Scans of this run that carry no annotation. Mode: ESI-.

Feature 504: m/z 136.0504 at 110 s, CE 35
intense (above 50% of base peak): [63.9611, 65.0131, 65.9974, 118.0396, 136.0506]
moderate (15-50%): [60.9222, 66.9629, 120.0233]

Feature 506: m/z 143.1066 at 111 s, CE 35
intense (above 50% of base peak): [143.1066]
faint (below 15%): [70.0329, 72.0141, 89.0580, 99.9246]

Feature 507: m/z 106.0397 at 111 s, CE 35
intense (above 50% of base peak): [106.0398]
faint (below 15%): [59.9952, 64.0180, 65.0132, 79.0290]

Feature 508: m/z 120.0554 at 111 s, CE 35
intense (above 50% of base peak): [120.0556]
faint (below 15%): [61.9872, 65.0133, 65.9973, 79.0288, 89.8912, 93.0331]

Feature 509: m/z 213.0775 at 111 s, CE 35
intense (above 50% of base peak): [213.0780]
moderate (15-50%): [64.9690]
faint (below 15%): [63.9612, 65.9684, 66.9649, 92.0493, 93.0527, 136.0428, 137.0463, 141.0006, 142.0041, 146.0969, 147.0998, 148.1122, 149.1155, 156.0113, 157.0152]

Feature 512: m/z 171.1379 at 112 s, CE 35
intense (above 50% of base peak): [171.1381]
faint (below 15%): [59.0126, 61.9602, 65.0132, 65.0698, 66.9836, 67.0059, 71.0489, 72.8922, 72.9169, 73.0282, 83.0488, 89.0132, 96.9588, 99.0802, 101.8807, 105.0445, 107.0125, 109.0281, 109.0646, 111.0750, 125.0959, 127.0188, 127.0754, 127.1117, 130.0399, 142.0228, 144.0555, 153.0911, 162.7965]

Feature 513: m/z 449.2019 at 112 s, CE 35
intense (above 50% of base peak): [83.0489]
moderate (15-50%): [81.0333, 233.1026]
faint (below 15%): [96.9588, 105.0544, 127.0387, 145.0496, 215.0922, 299.1500, 343.1403, 361.1507, 449.2040]

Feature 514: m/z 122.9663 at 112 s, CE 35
intense (above 50% of base peak): [56.9946, 81.0446, 82.0285]
moderate (15-50%): [59.9840, 64.0179, 78.8943, 108.0204]
faint (below 15%): [62.9434, 79.0641, 105.8668, 122.9661]

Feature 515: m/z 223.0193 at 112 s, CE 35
intense (above 50% of base peak): [119.0102, 139.0166, 159.0229, 203.0131]
moderate (15-50%): [79.9560, 96.9587, 99.0038, 156.9422, 163.0002, 183.0063, 223.0179]
faint (below 15%): [57.0334, 59.0125, 70.9925, 78.9579, 81.0333, 81.9518, 83.0489, 90.9700, 121.0285, 135.0441, 135.0804, 142.9939, 161.0963, 161.1325, 165.0911, 167.1068, 179.0300, 179.0706, 179.1076, 193.1223, 195.1379, 197.0600, 205.1223, 217.8810, 217.8938]

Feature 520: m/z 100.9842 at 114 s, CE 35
intense (above 50% of base peak): [56.9945, 60.9918]
moderate (15-50%): [58.0286, 74.9924]
faint (below 15%): [52.9436]

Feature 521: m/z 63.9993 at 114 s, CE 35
intense (above 50% of base peak): [63.9913]
moderate (15-50%): [63.9994]
faint (below 15%): [62.9961, 63.0328, 63.9612]

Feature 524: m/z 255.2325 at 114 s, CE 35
intense (above 50% of base peak): [255.2326]
faint (below 15%): [215.5399]

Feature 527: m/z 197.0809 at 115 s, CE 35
intense (above 50% of base peak): [153.0910, 197.0812]
faint (below 15%): [57.0332, 70.0073, 74.9925, 79.9560, 83.0128, 83.0489, 87.0008, 96.9589, 97.0648, 99.1107, 109.0647, 125.0960, 135.0805, 153.0349, 179.0705]

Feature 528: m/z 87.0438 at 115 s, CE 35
intense (above 50% of base peak): [87.0439]
faint (below 15%): [51.0531, 53.9402, 54.0343]

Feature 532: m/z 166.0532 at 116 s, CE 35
intense (above 50% of base peak): [166.0533]
moderate (15-50%): [79.9561]
faint (below 15%): [80.9639, 150.0074]

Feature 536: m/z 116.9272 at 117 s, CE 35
intense (above 50% of base peak): [116.9273]
moderate (15-50%): [99.9245]
faint (below 15%): [73.0283]

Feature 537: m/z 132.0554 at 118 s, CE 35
intense (above 50% of base peak): [67.0289, 91.0289, 132.0557]
moderate (15-50%): [77.0132, 81.0445, 92.9999, 105.0445]
faint (below 15%): [65.0133, 99.9402]

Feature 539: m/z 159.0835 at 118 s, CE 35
intense (above 50% of base peak): [78.9176, 159.0838]
moderate (15-50%): [65.0132, 75.0039, 93.0000, 95.0101, 113.0960, 133.0095, 139.0000]
faint (below 15%): [59.0126, 61.9870, 71.0490, 73.0282, 73.9845, 74.9895, 74.9925, 85.0282, 87.0439, 91.0288, 93.0526, 98.0740, 106.0397, 113.0031, 115.0753, 118.0398, 118.9408, 118.9937, 119.0477, 132.0555, 136.9517, 154.9763]

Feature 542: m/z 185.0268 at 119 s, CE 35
intense (above 50% of base peak): [185.0269]
faint (below 15%): [79.9561, 80.9639, 121.0647, 170.0035]

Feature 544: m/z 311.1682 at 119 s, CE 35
intense (above 50% of base peak): [311.1685]
moderate (15-50%): [183.0113]
faint (below 15%): [56.9945, 59.0126, 60.9363, 66.0897, 69.0368, 71.9499, 78.9578, 79.9558, 83.0489, 114.8811, 160.0383, 166.0534, 170.0034, 184.0191, 188.9386, 198.0346, 204.9127, 206.9491, 250.9396, 262.8609, 295.2064]

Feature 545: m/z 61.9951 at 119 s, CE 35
intense (above 50% of base peak): [61.9871]
moderate (15-50%): [61.9952]
faint (below 15%): [60.9919]

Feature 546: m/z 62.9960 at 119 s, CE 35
intense (above 50% of base peak): [62.9961]

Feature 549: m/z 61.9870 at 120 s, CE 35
intense (above 50% of base peak): [61.9872]
moderate (15-50%): [61.9952]
faint (below 15%): [60.9919]

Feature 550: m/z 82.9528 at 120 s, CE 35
intense (above 50% of base peak): [82.9529]
faint (below 15%): [66.9580, 81.0333]

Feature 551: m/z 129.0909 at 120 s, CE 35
intense (above 50% of base peak): [129.0909]
faint (below 15%): [79.0606, 115.9045]

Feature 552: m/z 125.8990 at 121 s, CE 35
intense (above 50% of base peak): [125.8986]
faint (below 15%): [66.3128, 93.6448, 105.4605, 109.6890]

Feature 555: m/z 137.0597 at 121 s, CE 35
intense (above 50% of base peak): [93.0334]
moderate (15-50%): [65.9973, 108.0204, 137.0598]
faint (below 15%): [56.0709, 66.0085, 79.0325, 98.9801, 105.9535]

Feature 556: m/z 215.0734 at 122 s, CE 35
intense (above 50% of base peak): [215.0734]
moderate (15-50%): [66.9648]
faint (below 15%): [59.0126, 64.9690, 65.9570, 69.0053, 69.0757, 69.0778, 79.9560, 92.0492, 93.0526, 96.9588, 105.0544, 114.9352, 125.0962, 134.0059, 135.0094, 136.0228, 138.0385, 139.0418, 142.9962, 143.9996, 144.0080, 147.0998, 149.1154, 151.0189, 151.1218, 153.0912, 158.0072, 159.0107, 159.0183, 171.0190, 171.1018, 184.9639, 199.9875]

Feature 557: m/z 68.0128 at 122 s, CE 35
intense (above 50% of base peak): [68.0129]
moderate (15-50%): [50.0024]
faint (below 15%): [54.1763, 65.9974, 66.5065]

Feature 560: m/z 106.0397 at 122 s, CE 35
intense (above 50% of base peak): [106.0398]
moderate (15-50%): [65.0133]
faint (below 15%): [59.9953, 64.0180, 67.0598, 70.0656, 79.9426]

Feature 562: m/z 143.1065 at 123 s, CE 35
intense (above 50% of base peak): [143.1067]
faint (below 15%): [54.0584, 66.9803, 76.9901, 89.0128, 99.9246]

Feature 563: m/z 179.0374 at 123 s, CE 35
intense (above 50% of base peak): [79.9561, 179.0376]
moderate (15-50%): [135.0440]
faint (below 15%): [56.9946, 59.0126, 64.9691, 73.0633, 79.0177, 80.9639, 90.9846, 93.0333, 96.9053, 96.9587, 101.0596, 107.0490, 115.0751, 116.0704, 121.0283, 122.9665, 123.0440, 135.0806, 138.9098, 140.9771, 151.0028, 151.0757, 156.9201, 161.0601, 166.9568]

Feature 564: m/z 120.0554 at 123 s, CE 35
intense (above 50% of base peak): [120.0556]
faint (below 15%): [53.9200, 58.3832, 61.1878, 62.3749, 63.2221, 65.8596, 66.3570, 66.3936, 69.1927, 70.4924, 76.2106, 79.0290, 85.8308]

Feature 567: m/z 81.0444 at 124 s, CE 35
intense (above 50% of base peak): [81.0445]
moderate (15-50%): [65.0132]
faint (below 15%): [64.0180]

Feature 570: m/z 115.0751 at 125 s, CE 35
intense (above 50% of base peak): [115.0752]
faint (below 15%): [71.0125, 71.0490, 73.0394, 79.0283, 79.0309, 97.9301]

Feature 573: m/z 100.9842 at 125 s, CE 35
intense (above 50% of base peak): [56.9945]
moderate (15-50%): [58.0285, 60.9919]
faint (below 15%): [52.9006]

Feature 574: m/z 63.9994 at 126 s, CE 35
intense (above 50% of base peak): [63.9994]
faint (below 15%): [60.9920]

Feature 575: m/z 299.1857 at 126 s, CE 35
intense (above 50% of base peak): [299.1850]
moderate (15-50%): [141.0909, 259.1052]
faint (below 15%): [59.9426, 61.9870, 73.0282, 79.9560, 82.8998, 83.0486, 85.0281, 93.0334, 102.0547, 109.0644, 135.0438, 158.9756, 169.0862, 179.0702, 209.0693, 213.9636, 265.7201, 280.9032, 287.3342]

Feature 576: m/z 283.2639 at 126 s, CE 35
intense (above 50% of base peak): [283.2640]

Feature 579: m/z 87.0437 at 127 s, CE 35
intense (above 50% of base peak): [87.0438]
moderate (15-50%): [86.9542]
faint (below 15%): [87.0020, 87.0074]

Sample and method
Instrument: Q Exactive
Run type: pooled QC
Method: HILIC negative mode DDA
Run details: chromatography: HILIC; SeQuant ZIC- pHILIC (150 x 2.1mm,5um); material: Marine particulate matter
Dataset: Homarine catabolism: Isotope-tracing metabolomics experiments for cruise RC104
